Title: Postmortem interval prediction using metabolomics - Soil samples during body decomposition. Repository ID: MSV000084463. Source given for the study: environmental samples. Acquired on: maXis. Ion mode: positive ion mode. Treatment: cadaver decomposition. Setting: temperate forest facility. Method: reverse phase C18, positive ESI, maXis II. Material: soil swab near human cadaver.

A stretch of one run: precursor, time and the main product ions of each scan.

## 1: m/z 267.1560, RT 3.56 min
ProductMz,Rel. Int.
267.154,100
251.132,9
150.059,8
155.104,8
248.143,8
192.116,8
83.054,7
247.074,7
183.088,6
141.124,6
105.035,6
209.160,6
174.084,5
251.175,5

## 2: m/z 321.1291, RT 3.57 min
ProductMz,Rel. Int.
321.130,100
148.069,8
174.051,7
268.198,7
281.007,7
105.038,6
319.118,6
179.107,6
207.099,5
319.218,5
301.187,5
319.094,5
277.054,5
219.175,5

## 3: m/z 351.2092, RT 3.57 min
ProductMz,Rel. Int.
351.205,100
349.185,95
195.074,19
137.064,12
254.893,12
293.172,12
299.008,12
316.184,11
233.088,11
291.111,11
179.087,10
251.134,10
291.155,10
150.062,10

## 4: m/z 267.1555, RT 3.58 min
ProductMz,Rel. Int.
267.154,100
158.074,12
246.039,11
149.123,10
129.080,9
249.184,9
161.098,7
99.047,7
121.101,7
259.128,7
265.096,7
149.062,7
248.172,6
263.086,5

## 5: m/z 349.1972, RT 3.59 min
ProductMz,Rel. Int.
349.197,100
347.145,11
347.182,9
183.105,8
99.086,6
100.085,6
95.090,6
275.195,6
347.243,6
275.127,5
250.146,5
183.144,5
160.986,5
301.103,5

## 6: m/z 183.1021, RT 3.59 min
ProductMz,Rel. Int.
183.106,100
160.967,26
141.962,23
82.076,18
142.957,17
125.049,13
159.976,13
177.979,12
137.057,11
156.106,11
165.087,9
121.103,8
167.107,6

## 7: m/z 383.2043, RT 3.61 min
ProductMz,Rel. Int.
123.042,100
381.187,54
381.213,51
167.074,46
285.065,29
151.117,27
360.219,27
315.192,22
381.086,22
165.056,21
265.144,21
365.189,21
342.115,20
332.203,19

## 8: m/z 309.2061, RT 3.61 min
ProductMz,Rel. Int.
291.202,100
307.156,98
275.202,83
292.199,64
293.218,62
245.145,46
99.085,36
211.057,36
211.129,29
183.102,28
223.122,28
172.127,28
235.108,27
153.058,27

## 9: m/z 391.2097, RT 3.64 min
ProductMz,Rel. Int.
389.247,100
391.205,64
234.081,9
347.221,8
238.112,8
113.095,8
149.009,8
228.134,7
123.083,7
354.197,7
107.056,6
355.213,6
373.205,6
109.064,6

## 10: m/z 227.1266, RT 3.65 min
ProductMz,Rel. Int.
227.123,100
149.061,20
163.108,20
209.139,10
107.090,8
181.126,8
86.086,7
191.113,7
211.078,7
204.929,6
211.009,6
209.117,5
195.084,5
135.098,5

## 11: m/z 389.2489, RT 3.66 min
ProductMz,Rel. Int.
389.251,100
387.225,4
373.192,4
387.142,3
149.081,2
275.115,2
149.018,2
165.081,2
229.111,2
178.088,2
251.091,2
280.079,2
143.117,2
186.015,2

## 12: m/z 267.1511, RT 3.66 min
ProductMz,Rel. Int.
249.112,100
250.139,59
220.091,57
207.067,51
204.072,49
265.149,47
99.049,46
248.247,42
95.068,37
105.030,34
232.142,31
206.067,29
224.172,29
178.069,28

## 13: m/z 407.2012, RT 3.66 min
ProductMz,Rel. Int.
407.199,100
251.125,27
405.178,21
405.222,11
293.133,10
233.120,9
353.134,8
191.063,7
251.032,7
334.133,7
85.068,7
271.110,7
337.199,7
223.087,6

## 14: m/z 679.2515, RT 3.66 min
ProductMz,Rel. Int.
365.134,100
337.103,42
366.138,21
338.102,10
365.201,6
363.183,4
367.154,4
364.165,3
307.037,2
368.157,2
609.770,2

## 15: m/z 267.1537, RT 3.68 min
ProductMz,Rel. Int.
267.155,100
207.133,15
99.051,13
235.100,11
189.153,11
245.100,10
215.107,10
180.078,9
125.047,9
175.075,9
265.102,9
265.184,9
123.085,9
249.129,8

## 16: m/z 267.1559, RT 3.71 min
ProductMz,Rel. Int.
267.152,100
251.113,23
249.148,15
251.157,15
107.083,14
206.157,11
98.976,11
195.109,10
256.050,9
248.196,9
137.100,7
181.086,7
129.104,6

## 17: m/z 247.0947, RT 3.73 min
ProductMz,Rel. Int.
205.043,100
241.035,98
101.049,95
177.055,70
207.094,63
161.104,50
245.112,49
229.131,44
209.113,41
203.060,39

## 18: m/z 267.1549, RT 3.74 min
ProductMz,Rel. Int.
267.155,100
249.151,31
191.066,22
97.067,21
232.099,19
121.057,16
256.034,15
249.013,14
191.098,12
221.072,12
119.068,12
122.998,11
161.100,11
249.109,11

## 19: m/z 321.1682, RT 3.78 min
ProductMz,Rel. Int.
321.165,100
319.151,38
279.163,21
319.187,20
149.121,19
167.041,16
123.036,16
137.043,15
225.097,13
181.041,11
303.148,11
225.164,10
250.143,10
231.133,10

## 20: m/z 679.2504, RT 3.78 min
ProductMz,Rel. Int.
365.136,100
337.103,58
366.140,30
365.191,8
335.177,7
367.135,6
338.092,6
339.106,5
367.207,4
83.048,3
338.062,3
363.152,3
366.204,3
315.186,2

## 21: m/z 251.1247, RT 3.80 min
ProductMz,Rel. Int.
176.120,100
151.089,81
246.064,81
109.066,79
234.159,79
235.180,67
149.068,60
117.097,57
137.093,55
207.123,24
191.106,19

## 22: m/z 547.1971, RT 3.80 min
ProductMz,Rel. Int.
337.104,100
338.106,19
233.079,16
339.106,7
233.050,3
261.103,2
97.120,2
545.286,2
305.127,2

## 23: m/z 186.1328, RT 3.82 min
ProductMz,Rel. Int.
186.136,100
163.120,41
181.128,31
163.104,25
167.109,23
181.104,23
127.095,16
171.103,12
181.963,5

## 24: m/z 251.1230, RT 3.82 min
ProductMz,Rel. Int.
105.037,100
232.086,63
249.116,53
199.060,53
221.033,51
127.119,43
207.152,42
235.190,41
211.137,39
175.108,37
191.038,37
135.056,33
233.138,28
220.921,9

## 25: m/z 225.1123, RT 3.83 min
ProductMz,Rel. Int.
225.114,100
207.142,27
99.043,24
105.022,24
165.078,22
189.134,20
207.096,20
209.123,19
127.115,19
97.069,15
185.075,14

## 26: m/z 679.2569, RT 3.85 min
ProductMz,Rel. Int.
365.135,100
337.104,69
366.139,25
335.191,11
338.101,7
367.143,6
91.056,4
181.058,3
366.191,3
338.049,3
367.209,3
179.085,3
365.200,3
363.167,3

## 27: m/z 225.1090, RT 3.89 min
ProductMz,Rel. Int.
225.109,100
105.072,5
127.110,5
133.099,5
127.076,5
209.155,4
125.098,4
203.051,3
209.145,3
165.134,3
202.977,3
167.157,3
123.073,3
184.107,3

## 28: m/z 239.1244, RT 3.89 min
ProductMz,Rel. Int.
239.121,100
163.075,47
105.033,22
181.112,14
203.136,11
221.190,11
167.101,11
175.030,11
149.094,9
229.077,9
223.156,8
217.007,8
179.002,7
193.127,6

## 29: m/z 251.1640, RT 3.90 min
ProductMz,Rel. Int.
216.029,100
165.082,97
152.030,84
211.137,65
223.012,64
233.155,57
149.118,51
191.102,47

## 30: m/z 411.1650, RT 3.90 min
ProductMz,Rel. Int.
411.170,100
351.126,20
409.187,19
291.125,18
351.142,17
409.266,12
191.116,12
191.091,10
352.106,9
122.070,9
298.094,9
352.146,9
149.098,9
169.038,8

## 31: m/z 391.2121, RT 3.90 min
ProductMz,Rel. Int.
391.207,100
389.199,32
389.259,25
373.217,22
389.233,19
217.143,19
231.126,13
355.205,13
245.140,12
203.129,11
215.182,10
311.053,10
148.985,9
149.020,8

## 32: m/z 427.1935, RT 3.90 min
ProductMz,Rel. Int.
427.194,100
425.214,88
269.135,18
185.065,17
249.072,17
408.224,15
152.985,15
267.146,15
109.066,15
409.213,14
219.020,14
351.195,13
323.193,13
113.002,12

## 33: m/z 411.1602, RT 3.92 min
ProductMz,Rel. Int.
411.161,100
409.241,60
409.185,38
109.066,34
351.131,24
153.093,19
183.107,17
165.991,17
245.151,17
211.136,16
152.072,16
163.081,16
374.232,16
246.132,15

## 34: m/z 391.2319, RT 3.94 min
ProductMz,Rel. Int.
373.224,100
245.139,44
389.154,42
389.217,33
149.013,29
227.131,26
355.221,26
389.190,25
375.218,23
189.118,23
227.102,22
389.117,20
133.095,19
247.165,18

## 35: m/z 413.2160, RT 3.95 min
ProductMz,Rel. Int.
411.160,100
413.213,39
352.138,18
377.228,14
351.136,13
123.082,11
309.150,11
411.255,9
101.027,9
193.080,9
229.084,8
251.128,8
259.098,8
233.077,8

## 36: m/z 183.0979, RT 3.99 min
ProductMz,Rel. Int.
183.096,100
165.082,15
158.989,12
165.062,12
123.053,10
113.962,9

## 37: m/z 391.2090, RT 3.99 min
ProductMz,Rel. Int.
391.206,100
389.192,36
261.108,25
389.249,25
233.086,14
205.093,14
264.125,14
335.175,13
271.099,12
346.068,11
185.083,11
347.144,11
266.147,11
161.089,10

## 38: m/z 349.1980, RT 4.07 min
ProductMz,Rel. Int.
349.198,100
121.092,12
164.079,6
347.185,6
101.043,5
135.084,5
347.142,5
125.065,5
241.052,5
191.056,5
133.074,5
293.208,4
251.206,4
219.107,4

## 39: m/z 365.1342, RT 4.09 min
ProductMz,Rel. Int.
365.131,100
323.080,14
363.163,8
183.099,8
160.983,6
341.095,6
184.075,5
201.049,5
111.120,4
163.076,4
196.995,4
155.071,4
243.100,4
346.124,4

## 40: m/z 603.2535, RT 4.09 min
ProductMz,Rel. Int.
365.136,100
261.109,27
366.138,22
366.093,9
367.137,8
365.193,7
262.115,7
363.164,5
367.204,5
262.078,4
289.124,2
364.188,2

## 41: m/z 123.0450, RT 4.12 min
ProductMz,Rel. Int.
123.044,100
105.036,16
105.955,12
113.964,7
79.051,4

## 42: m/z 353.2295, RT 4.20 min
ProductMz,Rel. Int.
353.231,100
351.223,16
351.161,10
291.196,6
319.193,6
309.181,6
207.075,6
98.961,6
351.312,5
309.131,5
261.191,5
235.121,4
351.130,4
230.049,4

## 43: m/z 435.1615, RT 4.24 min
ProductMz,Rel. Int.
435.161,100
377.160,8
235.136,7
433.228,5
317.129,3
236.143,3
243.086,3
175.111,3
433.263,3
226.090,2
244.119,2
378.138,2
119.053,2
347.113,2

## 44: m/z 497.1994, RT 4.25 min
ProductMz,Rel. Int.
261.110,100
259.093,94
497.198,60
437.182,8
262.110,8
260.097,7
259.041,6
377.163,6
495.257,5
262.074,4
337.099,4
495.165,4
317.122,3
257.081,3

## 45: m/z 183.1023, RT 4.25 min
ProductMz,Rel. Int.
124.057,100
155.105,98
95.051,91
81.076,83
137.974,83
113.965,78
177.988,48

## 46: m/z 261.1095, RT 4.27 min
ProductMz,Rel. Int.
261.110,100
259.093,6

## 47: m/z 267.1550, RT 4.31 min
ProductMz,Rel. Int.
267.155,100
249.142,25
249.204,25
174.991,19
95.090,18
168.110,15
237.216,15
187.127,14
125.096,13
142.037,9
251.159,5

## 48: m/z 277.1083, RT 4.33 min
ProductMz,Rel. Int.
277.110,100
233.127,57
259.109,34
105.071,33
143.076,30
157.088,27
217.195,27
231.108,27
241.184,26
215.161,26
219.053,24
183.141,23
274.056,20
179.084,18

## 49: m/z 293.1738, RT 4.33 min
ProductMz,Rel. Int.
293.172,100
227.080,22
139.059,22
291.164,21
235.128,19
291.206,19
135.069,17
141.115,16
111.079,15
123.019,13
161.126,12
218.150,11
155.090,10
171.118,10

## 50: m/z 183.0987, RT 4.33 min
ProductMz,Rel. Int.
183.099,100
125.964,14
97.927,12
114.962,12
123.080,12
158.973,9
159.971,8

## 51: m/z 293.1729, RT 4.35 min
ProductMz,Rel. Int.
293.175,100
235.133,27
165.024,19
121.100,13
123.042,13
177.105,13
184.091,13
275.176,13
205.158,13
175.085,11
291.183,11
163.008,10
207.063,10
233.077,10

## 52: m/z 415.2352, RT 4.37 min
ProductMz,Rel. Int.
415.233,100
235.128,25
385.183,22
125.054,21
235.093,21
285.098,20
227.136,19
331.221,19
189.100,18
261.103,18
399.236,18
229.112,17
391.055,17
101.066,17

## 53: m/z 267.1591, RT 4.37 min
ProductMz,Rel. Int.
190.099,100
179.065,85
230.128,84
133.097,81
250.144,81
251.139,75
212.031,70
249.151,69
233.214,62
100.083,61
249.174,60
111.034,54
216.937,51
265.093,46

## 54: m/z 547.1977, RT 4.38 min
ProductMz,Rel. Int.
337.102,100
338.102,18
233.075,13
337.014,5
233.038,4
339.110,4
309.168,4
261.110,3
309.094,3
452.317,3
439.088,3
529.298,3
217.131,2
261.145,2

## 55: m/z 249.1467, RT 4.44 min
ProductMz,Rel. Int.
161.038,100
209.074,83
231.162,74
119.076,61
191.020,61
215.017,46
207.183,20

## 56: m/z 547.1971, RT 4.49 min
ProductMz,Rel. Int.
337.106,100
338.108,26
233.077,21
261.119,6
337.040,6
245.130,5
338.047,4
234.079,4
309.159,4
339.110,3
545.292,3
545.257,3
325.098,3
169.134,3

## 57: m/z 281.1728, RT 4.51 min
ProductMz,Rel. Int.
281.171,100
99.087,18
279.238,17
195.182,17
109.105,16
149.073,15
265.094,14
165.020,14
239.081,14
152.114,14
279.156,13
133.103,13
121.094,12
92.047,11

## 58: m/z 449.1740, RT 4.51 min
ProductMz,Rel. Int.
449.177,100
245.144,14
447.293,13
259.148,12
333.093,11
429.254,10
241.137,10
227.130,6
246.144,6
276.164,6
447.223,5
297.045,5
234.066,4
233.111,4

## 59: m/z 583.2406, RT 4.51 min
ProductMz,Rel. Int.
583.235,100
523.215,20
201.124,18
463.206,12
283.136,11
581.375,8
524.217,7
581.219,7
267.153,7
267.137,7
528.326,7
403.151,7
580.350,6
581.287,6

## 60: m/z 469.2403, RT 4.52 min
ProductMz,Rel. Int.
261.110,100
469.241,64
467.236,53
262.109,31
333.183,27
225.104,23
243.122,21
267.139,21
97.069,20
267.122,19
224.090,19
128.094,19
249.151,19
257.186,18

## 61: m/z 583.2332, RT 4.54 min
ProductMz,Rel. Int.
583.235,100
463.196,30
523.208,16
580.331,12
201.128,12
581.353,9
267.155,9
343.159,8
581.332,8
524.233,8
268.162,6
465.206,6
266.145,6
223.112,6

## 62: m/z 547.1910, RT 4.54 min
ProductMz,Rel. Int.
337.105,100
338.100,31
233.080,13
339.112,10
261.112,7
335.183,5
275.161,3
255.132,3
163.067,3
337.202,3
509.325,3
234.086,3
203.130,3
443.158,3

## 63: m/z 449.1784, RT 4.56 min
ProductMz,Rel. Int.
449.179,100
193.087,90
149.062,88
149.024,80
429.251,63
447.291,58
237.072,39
241.136,33
447.222,27
259.154,25
342.098,25
430.241,23
194.089,22
411.212,20

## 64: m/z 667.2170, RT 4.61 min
ProductMz,Rel. Int.
353.098,100
337.102,52
354.099,16
338.112,9
355.111,6
353.009,5
353.228,4
337.197,3
365.139,3
353.155,3
335.218,2
337.232,2
336.975,2
417.163,2

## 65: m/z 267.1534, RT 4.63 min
ProductMz,Rel. Int.
267.150,100
95.088,26
249.141,23
99.083,15
133.102,15
127.116,14
209.062,13
248.133,13
239.758,12
249.121,11
263.107,11
97.105,11
109.100,10
107.085,10

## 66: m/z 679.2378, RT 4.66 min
ProductMz,Rel. Int.
365.135,100
337.103,63
366.138,27
338.103,12
366.079,5
367.140,5
335.177,4
367.118,3
337.035,3
335.222,3
366.215,3
336.228,3
367.180,2
336.193,2

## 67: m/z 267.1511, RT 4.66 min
ProductMz,Rel. Int.
181.113,100
249.107,97
149.058,91
220.167,88
231.138,86
257.110,80
197.148,70
249.142,58
191.109,57
149.132,51
265.178,46
238.191,30
254.753,18

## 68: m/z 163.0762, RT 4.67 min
ProductMz,Rel. Int.
163.077,100
105.033,22

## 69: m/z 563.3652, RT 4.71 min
ProductMz,Rel. Int.
353.098,100
561.330,48
227.129,39
337.105,27
261.086,21
323.189,21
561.236,21
387.211,17
366.151,16
231.129,16
356.196,16
251.126,16
229.135,16
382.190,15

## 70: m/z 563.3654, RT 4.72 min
ProductMz,Rel. Int.
561.334,100
337.094,78
561.297,74
227.115,36
373.194,35
261.085,33
353.093,33
341.211,30
233.070,29
353.068,26
247.088,25
171.105,25
323.132,24
423.080,24

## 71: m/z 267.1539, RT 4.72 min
ProductMz,Rel. Int.
267.154,100
194.123,13
191.063,12
177.966,10
265.154,9
247.127,6
174.125,3

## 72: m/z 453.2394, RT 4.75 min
ProductMz,Rel. Int.
453.234,100
451.261,25
451.226,14
109.101,12
104.998,12
375.241,12
233.069,11
129.058,10
125.100,10
196.941,10
261.117,9
295.003,9
203.085,9
105.027,8

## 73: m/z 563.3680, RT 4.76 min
ProductMz,Rel. Int.
563.364,100
337.095,20
261.114,17
561.322,15
561.285,14
323.193,11
156.131,11
293.162,11
475.241,10
269.135,10
185.108,9
543.352,9
337.158,9
223.120,9

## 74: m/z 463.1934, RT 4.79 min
ProductMz,Rel. Int.
463.193,100
227.133,8
443.253,7
233.080,6
347.106,5
229.096,4
233.004,4
375.144,4
269.129,4
461.240,4
243.093,3
107.089,3
163.036,3
201.134,3

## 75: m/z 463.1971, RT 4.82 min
ProductMz,Rel. Int.
463.191,100
261.115,15
461.295,13
202.089,12
243.077,10
461.232,8
250.083,8
341.155,8
168.103,8
227.129,7
263.056,7
443.263,7
123.088,6
167.089,6

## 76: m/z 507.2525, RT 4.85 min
ProductMz,Rel. Int.
261.109,100
505.299,18
505.332,14
235.092,11
267.167,11
269.143,10
505.232,10
201.148,9
337.107,8
504.261,8
335.156,8
267.089,8
473.271,8
458.158,7

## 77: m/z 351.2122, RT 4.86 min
ProductMz,Rel. Int.
351.213,100
349.198,19
349.229,9
309.086,9
212.976,7
267.205,7
305.145,7
205.090,6
181.056,6
239.105,6
139.106,6
249.153,5
297.238,5
349.151,5

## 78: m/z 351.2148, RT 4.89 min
ProductMz,Rel. Int.
351.210,100
349.202,17
349.179,16
259.210,13
123.052,12
253.054,12
349.149,10
247.069,9
109.080,9
333.296,9
345.200,8
149.063,8
349.123,8
228.203,7

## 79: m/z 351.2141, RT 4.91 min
ProductMz,Rel. Int.
351.216,100
349.189,18
333.300,15
222.054,14
279.251,11
349.234,11
335.181,9
243.132,9
263.083,8
333.197,8
349.097,7
329.985,6
178.033,6
268.214,6

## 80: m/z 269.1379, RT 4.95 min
ProductMz,Rel. Int.
267.162,100
105.071,59
267.139,51
235.020,37
229.229,32
179.113,31
241.020,31
210.160,29
183.137,27
267.200,24
109.107,24
95.046,21
150.137,21
249.152,21

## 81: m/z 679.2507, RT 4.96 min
ProductMz,Rel. Int.
365.133,100
337.103,63
366.134,19
338.107,16
367.118,7
677.309,4
339.205,4
367.146,4
335.211,3
677.402,3
333.174,3
244.109,3
243.095,3
189.096,2

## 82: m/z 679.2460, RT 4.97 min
ProductMz,Rel. Int.
365.133,100
337.103,64
366.142,25
338.104,23
365.047,5
365.229,4
305.139,3
677.392,3
245.148,3
677.287,2
659.352,2
335.220,2
652.679,2
235.133,2

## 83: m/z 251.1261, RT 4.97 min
ProductMz,Rel. Int.
251.125,100
235.180,18
235.206,16
191.130,15
211.094,12
98.974,11
105.033,11
193.165,10
241.117,9
249.128,8
139.107,7
248.049,5

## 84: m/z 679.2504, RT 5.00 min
ProductMz,Rel. Int.
365.135,100
337.101,48
366.138,16
338.107,10
337.056,7
365.028,4
337.012,4
243.097,3
367.149,3
339.106,2
339.128,2

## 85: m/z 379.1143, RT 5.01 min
ProductMz,Rel. Int.
377.213,100
163.075,63
232.134,62
261.120,55
331.220,54
343.175,53
99.044,51
281.104,49
149.067,47
267.205,45
161.092,41
337.111,41
337.228,40
362.211,39

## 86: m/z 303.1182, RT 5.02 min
ProductMz,Rel. Int.
303.117,100
163.075,31
249.200,28
285.103,25
149.031,17
284.130,16
274.203,15
301.117,15
249.227,13
227.250,6

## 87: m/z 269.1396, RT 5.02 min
ProductMz,Rel. Int.
269.137,100
233.179,15
119.092,14
179.047,14
251.164,12
225.224,12
135.083,12
253.164,11
121.109,11
125.061,10
252.131,10
251.214,9
223.131,9
267.154,8

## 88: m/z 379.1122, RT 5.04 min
ProductMz,Rel. Int.
377.157,100
335.109,40
343.204,40
281.137,37
231.128,32
331.218,29
221.124,28
261.104,27
337.071,26
253.077,25
337.045,24
355.220,23
361.237,23
223.107,21

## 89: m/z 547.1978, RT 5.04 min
ProductMz,Rel. Int.
337.103,100
233.078,17
338.102,16
529.342,9
387.235,9
261.098,7
217.144,6
388.236,5
530.306,5
209.149,4
336.178,4
359.236,4
283.136,4
387.179,4

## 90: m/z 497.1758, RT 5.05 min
ProductMz,Rel. Int.
497.171,100
261.112,19
233.074,9
262.121,6
495.310,5
261.043,4
165.074,4
308.107,4
193.057,4
231.014,3
381.080,3
149.065,3
189.060,3
203.147,3

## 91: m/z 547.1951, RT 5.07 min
ProductMz,Rel. Int.
337.107,100
233.079,29
338.110,20
545.273,7
545.310,6
365.138,4
181.063,4
530.350,4
370.219,4
285.071,4
528.286,4
97.104,4
277.114,4
531.346,3
